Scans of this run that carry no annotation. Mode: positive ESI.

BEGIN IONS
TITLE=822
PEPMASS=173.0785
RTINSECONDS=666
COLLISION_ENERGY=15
144.082 100
155.063 82
159.105 64
133.075 62
145.089 40
130.968 38
132.057 36
147.065 30
END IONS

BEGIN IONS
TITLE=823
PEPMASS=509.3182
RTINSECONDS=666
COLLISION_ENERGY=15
503.282 100
222.907 59
376.938 58
448.663 57
463.381 53
428.257 49
178.979 45
458.438 43
404.055 37
428.497 37
273.111 36
456.913 33
317.875 32
388.050 30
395.195 30
446.303 30
109.064 30
331.051 29
469.068 29
493.307 29
381.786 28
385.186 28
END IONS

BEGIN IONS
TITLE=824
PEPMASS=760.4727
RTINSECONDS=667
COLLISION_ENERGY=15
271.336 100
505.107 70
590.375 56
760.463 50
648.817 48
450.052 47
686.942 47
160.903 45
245.038 45
694.935 45
374.754 44
717.348 44
216.921 42
760.475 42
359.056 41
345.788 36
443.842 36
699.369 36
200.865 35
349.824 35
593.560 35
552.505 33
END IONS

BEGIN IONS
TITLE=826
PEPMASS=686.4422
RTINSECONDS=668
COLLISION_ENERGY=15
686.447 100
585.474 3
668.638 2
565.976 2
545.656 2
272.974 2
341.773 2
370.279 2
205.087 2
359.731 2
289.356 2
237.098 2
342.298 2
308.994 1
560.018 1
621.769 1
508.152 1
566.976 1
522.221 1
682.980 1
399.101 1
318.820 1
END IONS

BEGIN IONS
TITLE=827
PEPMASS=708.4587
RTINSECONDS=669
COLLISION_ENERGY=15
708.457 100
675.532 11
649.419 9
664.861 9
665.446 9
367.149 9
599.992 8
156.044 8
589.791 8
672.921 7
226.949 7
665.434 7
336.857 6
412.276 6
332.716 6
542.946 6
657.297 6
683.325 6
106.949 6
538.959 6
542.709 6
633.099 6
END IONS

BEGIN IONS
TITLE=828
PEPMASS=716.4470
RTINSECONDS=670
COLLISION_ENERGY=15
716.453 100
318.773 71
617.693 67
242.923 62
362.924 56
344.064 54
484.772 50
389.100 46
617.736 42
326.802 41
686.453 40
564.709 38
621.077 37
226.955 35
278.832 35
385.403 35
687.324 34
294.936 33
474.991 32
263.031 30
357.138 29
373.195 28
END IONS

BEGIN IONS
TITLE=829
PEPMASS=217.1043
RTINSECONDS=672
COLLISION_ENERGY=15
133.075 100
145.078 63
174.106 45
173.094 40
177.069 37
128.061 36
205.090 36
191.048 33
160.090 31
174.126 31
217.108 28
105.057 27
121.078 27
162.110 27
173.126 24
177.052 24
127.054 23
143.071 22
143.076 20
151.126 18
161.093 17
190.109 17
END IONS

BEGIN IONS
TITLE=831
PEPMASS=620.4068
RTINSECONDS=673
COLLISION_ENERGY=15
620.410 100
547.634 3
321.396 3
509.654 3
535.778 2
441.312 2
447.135 2
157.074 2
209.868 2
320.670 2
472.086 2
251.264 2
470.728 2
487.681 2
339.093 2
617.641 2
211.257 2
519.506 2
117.900 1
153.167 1
399.424 1
578.933 1
END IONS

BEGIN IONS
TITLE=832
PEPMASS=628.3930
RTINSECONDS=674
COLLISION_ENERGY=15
628.394 100
255.228 33
469.256 28
624.258 28
585.575 26
550.586 25
439.058 23
347.914 20
598.389 20
418.495 19
411.801 18
432.850 18
522.590 18
541.020 18
545.273 18
598.401 18
183.024 18
480.365 17
613.885 17
394.185 17
516.651 17
588.667 17
END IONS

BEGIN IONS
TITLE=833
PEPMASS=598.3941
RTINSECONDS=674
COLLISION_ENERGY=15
598.395 100
355.229 2
563.054 2
571.598 1
591.172 1
124.921 1
499.049 1
468.297 1
594.813 1
318.077 1
458.838 1
122.923 1
595.218 1
242.924 1
431.479 1
245.078 1
583.461 1
240.850 1
464.304 1
491.331 1
570.076 1
106.948 1
END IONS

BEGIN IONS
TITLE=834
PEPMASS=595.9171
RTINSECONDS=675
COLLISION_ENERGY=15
507.286 100
216.836 71
518.781 70
416.970 68
394.796 67
122.924 56
419.213 55
300.965 47
222.908 44
403.879 39
483.361 39
509.237 39
527.389 38
395.186 36
565.717 36
465.468 35
419.228 32
221.770 30
386.690 30
490.255 30
529.370 30
355.107 29
END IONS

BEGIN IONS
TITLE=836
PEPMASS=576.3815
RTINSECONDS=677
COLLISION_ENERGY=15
576.383 100
227.139 5
535.511 5
491.832 5
266.877 4
112.900 4
116.073 4
465.067 4
461.361 4
216.124 4
293.880 4
294.235 4
341.076 4
494.670 4
400.326 4
166.873 4
241.824 4
347.215 4
166.916 3
319.806 3
328.146 3
552.162 3
END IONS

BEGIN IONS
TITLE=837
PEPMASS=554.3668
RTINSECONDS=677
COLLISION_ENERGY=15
554.367 100
487.241 4
478.498 3
526.632 3
437.868 3
181.183 2
316.225 2
285.340 2
440.773 2
334.846 2
469.527 2
158.965 2
451.889 2
355.414 2
373.195 2
484.982 2
267.101 2
294.911 2
460.867 2
504.375 2
477.509 2
540.787 2
END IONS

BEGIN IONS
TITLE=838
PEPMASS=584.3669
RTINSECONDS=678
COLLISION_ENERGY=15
554.365 100
106.952 57
315.192 48
224.029 44
262.861 41
408.081 41
383.119 30
455.043 30
533.635 30
544.540 30
226.027 29
242.928 29
176.939 28
375.060 28
296.941 27
224.033 26
294.809 23
453.664 19
515.877 19
531.274 19
END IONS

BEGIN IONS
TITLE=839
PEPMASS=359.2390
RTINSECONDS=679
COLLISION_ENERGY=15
359.235 100
359.243 92
313.200 15
240.263 14
170.948 9
244.204 8
290.957 6
318.074 5
247.301 5
315.150 5
146.071 4
227.027 4
246.187 4
316.146 4
END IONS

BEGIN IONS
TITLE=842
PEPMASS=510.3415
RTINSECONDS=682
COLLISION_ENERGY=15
510.336 100
193.023 50
389.259 49
443.304 43
196.048 33
240.004 27
357.147 25
322.997 24
402.382 24
209.076 23
140.187 22
384.957 21
112.895 20
194.121 18
215.821 18
318.893 17
349.945 17
301.862 15
368.939 15
370.275 15
200.862 15
363.450 15
END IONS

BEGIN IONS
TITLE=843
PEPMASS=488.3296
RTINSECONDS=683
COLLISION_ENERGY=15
488.333 100
278.289 17
158.962 15
206.887 14
185.887 13
198.995 13
175.028 12
378.237 12
276.945 11
216.837 11
111.935 10
270.241 10
443.185 10
314.228 8
481.439 8
270.895 7
END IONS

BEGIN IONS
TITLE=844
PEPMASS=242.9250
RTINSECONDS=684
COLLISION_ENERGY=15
157.089 100
190.811 84
147.078 81
188.138 78
188.147 78
185.115 69
110.098 66
225.102 66
124.086 59
133.074 59
170.069 44
END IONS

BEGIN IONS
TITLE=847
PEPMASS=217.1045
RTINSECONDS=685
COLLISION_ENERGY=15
162.101 100
174.102 100
177.045 63
206.975 60
217.104 43
129.069 38
106.066 37
120.069 37
106.051 35
133.073 34
109.070 33
175.133 33
177.106 33
144.082 33
159.076 31
161.105 29
END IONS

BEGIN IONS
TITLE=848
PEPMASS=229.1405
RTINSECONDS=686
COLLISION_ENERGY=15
148.086 100
174.132 53
136.094 42
229.140 31
214.105 29
211.083 25
132.102 19
189.112 19
155.073 18
136.104 16
144.077 16
173.093 16
214.153 16
END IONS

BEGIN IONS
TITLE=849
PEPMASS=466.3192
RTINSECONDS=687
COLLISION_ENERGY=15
265.258 100
332.034 65
342.421 58
133.100 55
401.266 52
406.334 52
448.847 52
154.969 48
357.154 48
378.224 43
359.134 40
383.388 38
END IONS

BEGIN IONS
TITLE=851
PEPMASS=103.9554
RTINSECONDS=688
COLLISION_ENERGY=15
101.851 100
END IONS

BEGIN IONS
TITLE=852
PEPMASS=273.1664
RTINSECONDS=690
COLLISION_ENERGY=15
229.153 100
201.077 83
230.190 75
231.119 75
216.111 73
233.179 73
186.126 57
135.094 53
158.101 53
202.162 53
273.165 50
191.095 45
148.110 40
160.073 40
150.106 38
260.119 38
END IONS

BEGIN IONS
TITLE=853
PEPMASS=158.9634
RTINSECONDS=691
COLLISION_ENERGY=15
119.063 100
144.084 78
147.080 70
136.082 57
100.078 41
END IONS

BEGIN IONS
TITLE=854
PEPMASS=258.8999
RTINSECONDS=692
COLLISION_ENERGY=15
146.096 100
104.050 78
119.058 72
228.155 50
117.071 44
190.131 36
214.142 36
175.089 32
133.073 30
140.061 30
202.976 30
215.122 30
209.070 28
END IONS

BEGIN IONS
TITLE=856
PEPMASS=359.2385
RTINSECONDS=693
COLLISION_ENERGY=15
359.240 100
331.822 12
156.064 11
191.986 9
274.004 9
297.214 9
319.394 9
172.872 8
138.915 8
349.990 8
193.007 7
297.095 7
155.959 7
326.660 7
156.165 7
222.125 6
262.083 6
266.138 6
247.229 5
330.197 5
132.871 5
240.044 5
END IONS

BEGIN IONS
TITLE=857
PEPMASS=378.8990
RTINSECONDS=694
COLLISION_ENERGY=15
184.888 100
239.118 98
306.760 95
343.351 93
329.216 79
201.143 72
202.768 72
362.222 67
275.155 65
150.064 63
255.769 63
356.428 58
182.111 56
360.022 51
241.010 47
214.110 42
310.941 40
225.072 39
200.863 37
265.105 37
182.898 35
231.862 35
END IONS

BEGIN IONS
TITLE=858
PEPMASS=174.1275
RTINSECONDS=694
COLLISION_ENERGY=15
158.083 100
143.070 87
134.095 64
133.075 53
132.967 34
131.062 32
END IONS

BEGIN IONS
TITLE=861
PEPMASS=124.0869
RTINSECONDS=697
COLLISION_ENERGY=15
109.988 100
124.086 96
121.950 82
108.135 46
115.917 32
107.060 30
END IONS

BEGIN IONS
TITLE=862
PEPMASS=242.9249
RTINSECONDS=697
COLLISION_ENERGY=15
124.088 100
216.136 78
172.114 70
107.965 48
113.074 44
213.274 44
117.056 43
157.078 41
220.765 41
236.183 39
189.811 37
189.100 35
190.127 29
145.100 28
175.149 28
133.133 26
155.069 26
185.109 26
END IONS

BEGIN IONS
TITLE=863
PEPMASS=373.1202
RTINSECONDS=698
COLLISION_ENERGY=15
279.764 100
347.775 88
316.160 70
330.127 60
253.864 51
285.159 51
357.102 51
119.088 50
100.918 49
239.993 49
244.147 44
309.154 44
232.810 37
266.168 35
304.883 35
END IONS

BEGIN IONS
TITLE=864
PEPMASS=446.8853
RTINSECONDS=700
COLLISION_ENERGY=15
106.950 100
391.294 65
132.069 40
106.945 37
243.000 35
330.151 35
114.893 33
268.080 33
158.966 32
187.883 29
361.921 22
403.185 21
178.806 19
END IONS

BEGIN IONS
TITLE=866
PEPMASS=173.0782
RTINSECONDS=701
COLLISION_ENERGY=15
132.151 100
158.067 100
132.081 91
151.945 89
115.054 87
164.048 84
130.064 73
148.096 73
138.095 67
123.082 64
164.873 60
118.069 51
147.106 51
169.991 47
117.058 44
171.092 44
169.840 44
157.089 42
125.844 40
135.091 40
113.066 36
132.142 36
END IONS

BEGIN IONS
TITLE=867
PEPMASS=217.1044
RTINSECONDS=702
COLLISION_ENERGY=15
149.094 100
143.072 74
134.835 52
217.101 48
147.089 46
174.105 43
151.126 36
163.135 36
151.112 34
148.087 33
177.049 31
126.046 26
159.108 23
END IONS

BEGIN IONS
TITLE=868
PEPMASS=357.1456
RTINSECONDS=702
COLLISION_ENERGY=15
256.975 100
233.177 92
357.143 67
186.938 57
186.921 55
268.303 55
350.383 51
221.060 47
312.181 47
199.106 45
253.802 45
262.135 41
257.175 39
269.325 37
175.087 33
118.990 31
232.165 29
241.756 27
281.198 27
END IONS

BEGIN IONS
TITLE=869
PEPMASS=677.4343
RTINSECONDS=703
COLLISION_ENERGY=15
677.431 100
412.305 57
439.998 56
393.390 52
484.082 51
198.995 49
560.899 37
358.114 31
271.013 30
135.003 29
312.023 28
432.869 28
286.951 23
389.092 23
182.897 22
377.278 22
528.938 22
584.238 20
286.737 19
375.123 19
603.678 19
457.097 18
END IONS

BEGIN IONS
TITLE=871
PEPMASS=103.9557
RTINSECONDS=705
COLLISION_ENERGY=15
100.723 100
101.585 100
END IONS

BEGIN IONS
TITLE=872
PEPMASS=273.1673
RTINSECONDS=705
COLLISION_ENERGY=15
273.165 100
256.931 40
171.050 32
247.103 24
160.109 23
233.173 23
132.100 21
130.080 20
135.115 18
230.145 17
190.129 17
232.154 16
242.144 16
189.130 13
156.803 13
225.148 13
190.020 12
257.995 12
END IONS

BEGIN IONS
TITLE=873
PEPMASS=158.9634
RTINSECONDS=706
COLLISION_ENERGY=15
143.060 100
145.080 71
121.071 60
105.044 47
123.079 44
119.075 33
END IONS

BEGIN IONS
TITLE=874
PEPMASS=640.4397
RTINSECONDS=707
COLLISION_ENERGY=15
640.438 100
283.261 30
158.965 29
374.189 28
371.127 23
284.825 21
352.819 21
362.920 19
301.949 18
361.031 18
255.231 16
216.838 14
296.815 14
299.953 14
634.899 14
251.255 13
611.910 13
611.494 12
243.055 12
238.877 11
465.797 10
148.958 10
END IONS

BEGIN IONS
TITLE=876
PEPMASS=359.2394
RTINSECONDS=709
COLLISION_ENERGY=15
359.243 100
359.235 98
220.825 39
268.023 35
346.882 27
340.236 26
110.064 21
352.404 20
159.026 19
176.853 19
350.307 19
216.197 17
312.370 17
184.195 17
197.878 17
176.060 16
145.089 15
328.237 15
234.862 14
182.895 13
232.204 13
203.936 12
END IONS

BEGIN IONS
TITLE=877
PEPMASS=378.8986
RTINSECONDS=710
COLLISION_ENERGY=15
366.856 100
304.871 74
374.391 69
176.895 62
298.765 59
343.301 54
262.899 49
277.913 46
280.162 46
274.097 41
162.043 36
319.030 36
END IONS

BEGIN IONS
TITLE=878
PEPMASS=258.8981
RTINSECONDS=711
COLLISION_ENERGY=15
127.054 100
105.068 89
122.099 78
136.088 78
216.152 73
128.063 71
136.107 64
138.106 64
217.154 62
173.096 56
218.148 53
162.127 49
148.113 42
124.085 40
202.945 40
204.836 40
232.097 40
252.215 38
187.077 33
END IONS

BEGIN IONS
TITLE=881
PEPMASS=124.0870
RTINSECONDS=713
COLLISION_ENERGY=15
124.086 100
120.065 20
120.108 19
END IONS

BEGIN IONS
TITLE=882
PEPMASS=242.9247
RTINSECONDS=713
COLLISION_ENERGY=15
199.103 100
108.083 69
147.090 56
148.084 54
216.168 49
172.055 47
186.087 46
147.080 42
175.104 35
186.131 35
187.124 32
127.095 24
230.087 24
172.106 22
193.990 22
201.138 22
202.135 22
107.061 21
END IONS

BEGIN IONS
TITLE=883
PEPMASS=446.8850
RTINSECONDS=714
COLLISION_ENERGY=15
174.937 100
315.076 84
346.798 59
106.949 58
120.045 49
325.107 49
122.926 48
221.890 46
335.655 46
430.136 44
279.261 43
282.708 43
405.269 39
402.947 34
337.163 33
200.935 31
354.994 31
147.116 30
394.199 28
311.118 26
274.142 25
170.915 23
END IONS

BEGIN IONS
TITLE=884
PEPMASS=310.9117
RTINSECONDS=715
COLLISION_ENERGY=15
165.072 100
264.315 91
290.141 70
293.164 55
120.082 48
205.196 45
185.107 41
197.876 36
198.069 34
END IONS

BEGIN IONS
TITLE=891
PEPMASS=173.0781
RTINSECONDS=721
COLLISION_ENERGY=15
158.096 100
144.854 92
162.797 69
158.087 61
144.812 51
145.089 51
153.008 51
154.840 51
158.186 51
107.856 43
149.070 43
160.075 41
133.088 39
136.156 39
141.094 39
115.043 37
144.082 37
100.061 35
104.042 35
105.059 35
126.880 35
132.060 35
END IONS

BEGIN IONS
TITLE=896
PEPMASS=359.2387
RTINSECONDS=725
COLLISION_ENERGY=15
359.237 100
195.111 14
300.913 12
344.171 10
165.015 10
288.876 9
207.807 9
351.723 9
126.158 8
149.181 8
319.163 8
334.012 8
331.135 8
116.054 8
342.034 8
287.973 7
110.073 7
327.963 7
217.111 7
335.145 7
260.821 6
308.047 6
END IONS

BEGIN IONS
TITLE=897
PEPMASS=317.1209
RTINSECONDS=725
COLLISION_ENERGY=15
317.124 100
282.799 80
130.967 64
279.022 58
142.086 45
271.106 45
174.108 44
176.144 42
234.788 42
256.220 42
107.072 38
145.064 38
196.080 38
220.131 36
220.015 35
263.085 33
210.035 31
310.792 31
160.942 29
232.112 25
END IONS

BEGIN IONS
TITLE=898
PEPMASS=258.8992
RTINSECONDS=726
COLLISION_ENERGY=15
149.095 100
160.077 97
159.102 82
134.093 82
188.084 79
121.080 76
201.117 71
174.148 68
148.089 62
245.154 62
184.112 58
141.055 56
161.081 56
174.177 56
142.073 53
147.080 53
179.120 53
182.082 53
177.151 47
181.091 44
188.111 44
END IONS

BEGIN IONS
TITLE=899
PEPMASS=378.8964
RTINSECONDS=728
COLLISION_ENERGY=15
180.828 100
218.998 44
184.887 35
253.117 33
280.091 29
END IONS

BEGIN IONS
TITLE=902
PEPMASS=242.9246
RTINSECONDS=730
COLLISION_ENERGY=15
124.089 100
134.099 73
233.924 55
147.167 45
228.148 42
201.119 35
228.100 35
208.812 30
132.079 28
215.986 28
116.928 26
202.107 23
122.071 22
205.169 20
END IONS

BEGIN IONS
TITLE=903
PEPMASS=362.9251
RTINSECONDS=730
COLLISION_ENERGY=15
279.152 100
159.172 78
329.176 78
196.932 67
196.066 56
241.040 56
203.987 53
329.728 53
180.078 50
209.957 50
352.827 47
182.092 41
315.190 39
345.295 39
END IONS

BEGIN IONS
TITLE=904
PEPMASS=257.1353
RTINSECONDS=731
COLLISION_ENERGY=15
142.116 100
197.119 82
229.083 64
174.053 56
135.093 51
243.122 51
120.079 49
243.239 49
228.112 42
257.137 40
240.160 40
130.068 38
132.100 38
188.083 38
121.075 37
134.097 33
178.962 33
END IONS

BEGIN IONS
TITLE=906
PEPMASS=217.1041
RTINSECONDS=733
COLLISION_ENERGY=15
217.106 100
176.097 61
115.053 59
124.051 48
215.131 44
179.109 40
135.019 36
103.029 29
110.863 24
125.075 23
142.985 23
125.901 23
160.090 22
161.095 22
141.813 20
146.903 20
207.894 20
212.166 20
131.058 19
144.046 18
143.864 18
134.900 16
END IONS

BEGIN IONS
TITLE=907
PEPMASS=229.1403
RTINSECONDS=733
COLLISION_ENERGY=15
148.088 100
189.111 94
154.063 58
149.093 52
229.142 47
229.138 47
170.798 45
212.065 45
130.052 43
144.090 40
191.093 38
187.120 35
125.071 31
100.958 29
196.082 26
118.052 26
145.088 24
108.067 23
133.058 23
149.108 23
END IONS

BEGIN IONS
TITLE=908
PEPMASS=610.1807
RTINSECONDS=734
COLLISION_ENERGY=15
355.070 100
266.997 58
281.051 47
356.068 39
221.086 38
282.049 36
357.065 25
400.982 24
267.999 23
326.969 15
357.071 14
147.068 13
222.091 13
610.176 12
282.056 12
324.993 12
283.053 12
146.909 12
222.084 11
334.390 10
407.259 9
416.032 9
END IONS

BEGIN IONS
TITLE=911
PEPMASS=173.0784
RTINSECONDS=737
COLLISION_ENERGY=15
138.866 100
166.843 93
146.073 91
132.059 76
159.928 70
101.960 65
162.089 65
138.878 63
159.098 61
136.087 59
119.061 54
144.083 54
158.094 53
132.066 52
129.072 50
133.855 50
128.043 48
161.095 43
103.040 39
161.068 39
159.103 37
111.849 35
END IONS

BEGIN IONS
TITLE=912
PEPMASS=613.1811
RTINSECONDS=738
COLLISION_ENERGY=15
356.069 100
357.071 79
282.052 68
281.051 59
355.067 58
267.999 52
266.998 51
283.050 47
357.059 44
403.979 43
283.042 33
268.995 33
221.083 32
356.077 32
358.068 27
158.962 25
510.052 25
223.080 24
331.763 24
402.980 23
359.069 21
222.088 21
END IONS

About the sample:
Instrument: Waters SYNAPT G2-S
